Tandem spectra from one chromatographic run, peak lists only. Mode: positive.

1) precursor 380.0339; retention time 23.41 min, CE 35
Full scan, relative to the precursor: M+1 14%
MAIN PEAKS, >15%: 311.946

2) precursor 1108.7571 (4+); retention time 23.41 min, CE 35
MAIN PEAKS, >15%: 1070.703 1075.094 1079.380 1395.434 1400.938 1438.864 | OTHER PEAKS, <15%: 1042.513 1046.677 1063.965 1066.265 1068.130 1071.819 1072.662 1383.923 1389.556 1401.557 1420.423 1426.855 1427.703 1432.789 1433.512

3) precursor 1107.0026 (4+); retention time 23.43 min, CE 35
MAIN PEAKS, >15%: 1069.947 1074.324 1078.634 1394.277 1400.098 1419.392 1432.405 1437.883 | OTHER PEAKS, <15%: 1030.441 1041.426 1050.846 1067.232 1071.391 1354.560 1356.849 1358.355 1380.997 1388.512 1404.013 1426.115 1428.504 1431.710

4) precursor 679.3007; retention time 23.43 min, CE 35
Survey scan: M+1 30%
MAIN PEAKS, >15%: 464.265 522.154 647.213 | OTHER PEAKS, <15%: 401.226 490.166 508.136 611.240 629.214 643.198

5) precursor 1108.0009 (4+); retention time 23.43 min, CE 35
MAIN PEAKS, >15%: 1070.303 1074.731 1394.676 1400.586 1438.366 | OTHER PEAKS, <15%: 1039.034 1042.040 1046.605 1059.009 1063.323 1067.459 1071.768 1078.832 1362.918 1377.937 1388.884 1389.762 1395.399 1420.186 1426.937 1432.494 1437.746

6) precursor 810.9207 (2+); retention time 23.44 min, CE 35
MAIN PEAKS, >15%: 679.790 680.472 722.592 736.333 737.015 788.049 1164.459 | OTHER PEAKS, <15%: 665.758 666.480 727.671 793.175 793.850 801.744 994.491 1065.443 1066.532 1165.542 1221.496 1222.560

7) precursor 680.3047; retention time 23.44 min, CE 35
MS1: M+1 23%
MAIN PEAKS, >15%: 523.133 648.148 | OTHER PEAKS, <15%: 465.181 491.149 509.055 522.160 604.286 612.183 630.228 644.161

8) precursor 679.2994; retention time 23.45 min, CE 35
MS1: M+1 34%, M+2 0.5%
MAIN PEAKS, >15%: 464.278 522.179 647.169 | OTHER PEAKS, <15%: 401.219 490.152 508.072 603.154 611.204 629.272 643.217

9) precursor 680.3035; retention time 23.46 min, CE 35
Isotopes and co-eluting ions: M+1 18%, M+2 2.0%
MAIN PEAKS, >15%: 523.248 648.150 | OTHER PEAKS, <15%: 464.373 465.363 491.196 509.039 522.251 612.217 630.117 644.284

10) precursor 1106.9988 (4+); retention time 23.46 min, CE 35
MAIN PEAKS, >15%: 1069.876 1074.238 1078.591 1400.018 1432.108 1437.843 | OTHER PEAKS, <15%: 1029.472 1041.838 1062.808 1065.506 1067.363 1071.754 1362.737 1382.802 1383.720 1388.201 1394.230 1400.681 1419.602 1425.792

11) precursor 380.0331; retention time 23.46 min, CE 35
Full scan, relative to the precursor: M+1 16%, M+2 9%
MAIN PEAKS, >15%: 311.901

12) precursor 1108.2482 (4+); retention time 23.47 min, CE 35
MAIN PEAKS, >15%: 1074.780 1079.071 1400.610 1432.671 1438.451 | OTHER PEAKS, <15%: 1042.091 1046.586 1059.012 1063.537 1065.259 1067.177 1067.890 1070.167 1070.867 1071.942 1362.804 1381.710 1389.104 1395.082 1401.315 1420.057 1426.739

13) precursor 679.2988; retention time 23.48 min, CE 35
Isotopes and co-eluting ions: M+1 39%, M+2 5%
MAIN PEAKS, >15%: 464.192 490.135 522.177 647.223 | OTHER PEAKS, <15%: 508.130 603.123 611.263 629.149 643.115

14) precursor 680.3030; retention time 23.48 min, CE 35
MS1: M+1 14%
MAIN PEAKS, >15%: 523.120 648.199 | OTHER PEAKS, <15%: 464.286 465.221 491.189 509.183 522.151 604.176 612.085 630.218 644.136

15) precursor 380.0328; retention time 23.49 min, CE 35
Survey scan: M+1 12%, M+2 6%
MAIN PEAKS, >15%: 311.922

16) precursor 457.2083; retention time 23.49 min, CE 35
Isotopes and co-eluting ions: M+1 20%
MAIN PEAKS, >15%: 191.223 209.134 420.987 438.523 439.131 | OTHER PEAKS, <15%: 133.152 395.004

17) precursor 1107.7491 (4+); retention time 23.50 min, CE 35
MAIN PEAKS, >15%: 1071.927 1074.359 1078.688 1394.750 1400.289 1431.989 1438.127 | OTHER PEAKS, <15%: 1045.994 1062.646 1063.328 1065.195 1067.632 1069.951 1345.396 1348.171 1381.398 1388.604 1404.446 1419.862 1426.276 1432.692 1437.474

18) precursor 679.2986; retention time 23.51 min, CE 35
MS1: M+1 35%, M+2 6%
MAIN PEAKS, >15%: 464.191 522.129 647.197 | OTHER PEAKS, <15%: 401.198 490.157 507.966 603.184 611.253 629.078 643.112

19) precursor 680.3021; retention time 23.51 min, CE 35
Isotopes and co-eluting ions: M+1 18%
MAIN PEAKS, >15%: 523.126 648.116 | OTHER PEAKS, <15%: 464.233 465.192 491.242 509.124 522.179 604.154 612.246 630.192 644.193

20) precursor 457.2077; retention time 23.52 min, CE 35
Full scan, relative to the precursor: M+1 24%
MAIN PEAKS, >15%: 191.150 209.089 421.001 438.966

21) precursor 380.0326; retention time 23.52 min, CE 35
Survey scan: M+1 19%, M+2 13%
MAIN PEAKS, >15%: 311.946

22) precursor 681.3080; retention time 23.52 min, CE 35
MAIN PEAKS, >15%: 524.146 649.147 | OTHER PEAKS, <15%: 465.225 466.304 491.143 492.195 510.031 522.288 523.334 613.170 631.145 645.217

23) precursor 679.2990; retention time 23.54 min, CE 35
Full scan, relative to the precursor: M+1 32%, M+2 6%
MAIN PEAKS, >15%: 464.227 522.148 647.207 | OTHER PEAKS, <15%: 401.206 490.186 508.071 603.290 611.314 629.182 643.159

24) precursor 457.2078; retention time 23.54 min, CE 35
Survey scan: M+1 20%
MAIN PEAKS, >15%: 191.170 209.112 421.082 439.035 | OTHER PEAKS, <15%: 438.297

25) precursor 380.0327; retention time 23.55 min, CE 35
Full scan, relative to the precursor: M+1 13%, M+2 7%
MAIN PEAKS, >15%: 311.963

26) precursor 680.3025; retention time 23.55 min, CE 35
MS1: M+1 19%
MAIN PEAKS, >15%: 523.130 630.105 648.175 | OTHER PEAKS, <15%: 464.145 465.197 491.228 509.046 522.156 612.366 644.113 662.224

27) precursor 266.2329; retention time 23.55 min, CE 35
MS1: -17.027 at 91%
MAIN PEAKS, >15%: 201.967 238.019 | OTHER PEAKS, <15%: 138.160 174.012 223.030 248.242 257.814

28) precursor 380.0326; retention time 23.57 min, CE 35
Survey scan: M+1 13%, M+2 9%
MAIN PEAKS, >15%: 311.953

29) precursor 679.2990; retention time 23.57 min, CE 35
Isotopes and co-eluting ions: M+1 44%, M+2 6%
MAIN PEAKS, >15%: 464.134 522.139 629.162 647.281 | OTHER PEAKS, <15%: 401.220 490.188 508.113 603.237 611.142 643.216

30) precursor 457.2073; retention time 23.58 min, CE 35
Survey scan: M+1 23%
MAIN PEAKS, >15%: 191.215 209.130 421.059 438.514 439.149 | OTHER PEAKS, <15%: 133.164 412.070

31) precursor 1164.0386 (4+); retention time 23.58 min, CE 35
MAIN PEAKS, >15%: 1128.277 1130.663 1135.255 1438.043 1475.946 1476.587 1507.619 1513.071 1513.832 | OTHER PEAKS, <15%: 1102.723 1107.055 1107.674 1126.486 1410.883 1419.705 1431.675 1432.425 1457.464 1463.786 1464.639 1470.075 1470.920

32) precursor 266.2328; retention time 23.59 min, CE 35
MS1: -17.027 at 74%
MAIN PEAKS, >15%: 201.993 237.985 | OTHER PEAKS, <15%: 166.033 167.206 174.111 251.035

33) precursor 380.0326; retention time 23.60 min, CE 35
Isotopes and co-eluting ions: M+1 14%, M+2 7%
MAIN PEAKS, >15%: 311.949

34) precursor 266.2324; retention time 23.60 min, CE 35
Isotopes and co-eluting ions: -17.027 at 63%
MAIN PEAKS, >15%: 201.957 237.961 249.099 | OTHER PEAKS, <15%: 165.965 174.003 248.184 257.778

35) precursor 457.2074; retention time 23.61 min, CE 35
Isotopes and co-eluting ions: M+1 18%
MAIN PEAKS, >15%: 209.161 438.394 439.058 | OTHER PEAKS, <15%: 151.062 311.786 364.279 366.828 379.948 402.710 421.064 430.220

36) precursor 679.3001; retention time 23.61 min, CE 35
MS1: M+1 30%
MAIN PEAKS, >15%: 464.193 522.096 647.159 | OTHER PEAKS, <15%: 401.174 490.249 508.002 587.212 603.175 611.189 619.143 629.264 643.128

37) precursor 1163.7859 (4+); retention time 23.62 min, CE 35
MAIN PEAKS, >15%: 1102.793 1130.959 1135.241 1419.731 1437.886 1469.957 1470.851 1475.717 1476.476 1513.398 1514.274 | OTHER PEAKS, <15%: 1100.161 1106.994 1107.862 1123.719 1126.656 1128.341 1136.034 1399.926 1418.987 1432.237 1507.393

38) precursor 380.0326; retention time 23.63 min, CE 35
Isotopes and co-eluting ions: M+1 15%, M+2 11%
MAIN PEAKS, >15%: 311.879

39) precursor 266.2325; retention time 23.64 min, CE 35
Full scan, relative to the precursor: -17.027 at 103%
MAIN PEAKS, >15%: 202.078 238.055 249.314 | OTHER PEAKS, <15%: 166.013 167.102 173.986 223.093 225.134

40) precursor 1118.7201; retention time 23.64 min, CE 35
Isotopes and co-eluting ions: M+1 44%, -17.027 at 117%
MAIN PEAKS, >15%: 1101.126 | OTHER PEAKS, <15%: 1072.910

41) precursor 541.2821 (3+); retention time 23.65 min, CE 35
MAIN PEAKS, >15%: 736.536 | OTHER PEAKS, <15%: 491.353 509.752 525.635 680.111

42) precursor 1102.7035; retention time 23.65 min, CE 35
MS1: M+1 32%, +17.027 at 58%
MAIN PEAKS, >15%: 485.214 486.291 647.318 648.425 665.232 666.292 1044.228 1084.606 | OTHER PEAKS, <15%: 339.035 487.320 504.240 536.435 537.314 608.370 633.541 745.480 874.934 892.457 893.269 971.538 989.533 1074.372

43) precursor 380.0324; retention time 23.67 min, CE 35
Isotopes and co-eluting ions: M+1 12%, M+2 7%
MAIN PEAKS, >15%: 311.967

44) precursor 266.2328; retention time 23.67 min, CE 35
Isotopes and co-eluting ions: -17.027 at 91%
MAIN PEAKS, >15%: 202.002 237.949 | OTHER PEAKS, <15%: 166.055 167.137 174.021 223.041 251.003

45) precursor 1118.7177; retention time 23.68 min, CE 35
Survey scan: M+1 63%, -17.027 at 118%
MAIN PEAKS, >15%: 339.290 827.243 832.034 915.809

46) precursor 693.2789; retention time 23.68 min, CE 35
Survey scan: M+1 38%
MAIN PEAKS, >15%: 478.165 504.219 536.190 633.239 661.172 | OTHER PEAKS, <15%: 522.037 601.215 625.198 643.164 657.179 675.174

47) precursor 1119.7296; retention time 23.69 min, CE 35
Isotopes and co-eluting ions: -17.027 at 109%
MAIN PEAKS, >15%: 627.102 956.031 1064.548 1090.761 1102.666 | OTHER PEAKS, <15%: 954.382 960.660 964.542

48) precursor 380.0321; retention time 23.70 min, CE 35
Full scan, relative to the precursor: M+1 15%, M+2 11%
MAIN PEAKS, >15%: 311.930

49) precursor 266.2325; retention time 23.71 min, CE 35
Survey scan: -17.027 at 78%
MAIN PEAKS, >15%: 202.044 237.989 | OTHER PEAKS, <15%: 166.042 167.149 173.986 195.251 222.920 248.143 249.173 250.958

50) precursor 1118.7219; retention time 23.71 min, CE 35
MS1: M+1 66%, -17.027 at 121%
MAIN PEAKS, >15%: 487.548 1027.079 1074.577 1087.234

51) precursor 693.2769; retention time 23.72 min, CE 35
MAIN PEAKS, >15%: 478.248 504.216 536.058 633.174 661.170 | OTHER PEAKS, <15%: 521.975 601.180 617.125 643.178 675.230

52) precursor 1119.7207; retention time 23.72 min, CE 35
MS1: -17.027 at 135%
MAIN PEAKS, >15%: 1101.141

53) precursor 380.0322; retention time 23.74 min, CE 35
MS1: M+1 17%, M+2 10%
MAIN PEAKS, >15%: 311.948

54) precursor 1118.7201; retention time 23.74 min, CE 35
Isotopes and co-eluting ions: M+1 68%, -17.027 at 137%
MAIN PEAKS, >15%: 421.158 613.595 938.412 1047.014 1100.616

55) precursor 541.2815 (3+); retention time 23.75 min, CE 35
MAIN PEAKS, >15%: 491.461 736.560 | OTHER PEAKS, <15%: 497.942 509.766 525.661 680.102 737.446

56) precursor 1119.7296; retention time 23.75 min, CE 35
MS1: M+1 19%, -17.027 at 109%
MAIN PEAKS, >15%: 796.231 939.416 940.493 1100.818

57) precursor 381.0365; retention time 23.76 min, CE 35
MAIN PEAKS, >15%: 311.988 312.979

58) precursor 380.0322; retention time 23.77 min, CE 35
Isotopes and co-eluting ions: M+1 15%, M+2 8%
MAIN PEAKS, >15%: 311.908

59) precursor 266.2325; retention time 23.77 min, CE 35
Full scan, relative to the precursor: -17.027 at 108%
MAIN PEAKS, >15%: 201.984 237.973 | OTHER PEAKS, <15%: 166.099 174.046 195.118 203.093 248.309

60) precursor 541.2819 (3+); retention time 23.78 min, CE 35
MAIN PEAKS, >15%: 736.514 | OTHER PEAKS, <15%: 491.361 509.662 525.662 680.037

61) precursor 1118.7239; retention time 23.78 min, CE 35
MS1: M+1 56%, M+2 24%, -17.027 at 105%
MAIN PEAKS, >15%: 682.387 793.763 956.306 1100.728

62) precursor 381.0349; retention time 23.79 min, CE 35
MAIN PEAKS, >15%: 312.004 312.981

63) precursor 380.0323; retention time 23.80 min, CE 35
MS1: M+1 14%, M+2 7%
MAIN PEAKS, >15%: 311.953

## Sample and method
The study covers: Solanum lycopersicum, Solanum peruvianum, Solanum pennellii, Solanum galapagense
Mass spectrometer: LTQ-FT (Thermo Fisher Scientific)
This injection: tissue: fruit; organism: Solanum lycopersicum; cultivar: Furikoma
Project: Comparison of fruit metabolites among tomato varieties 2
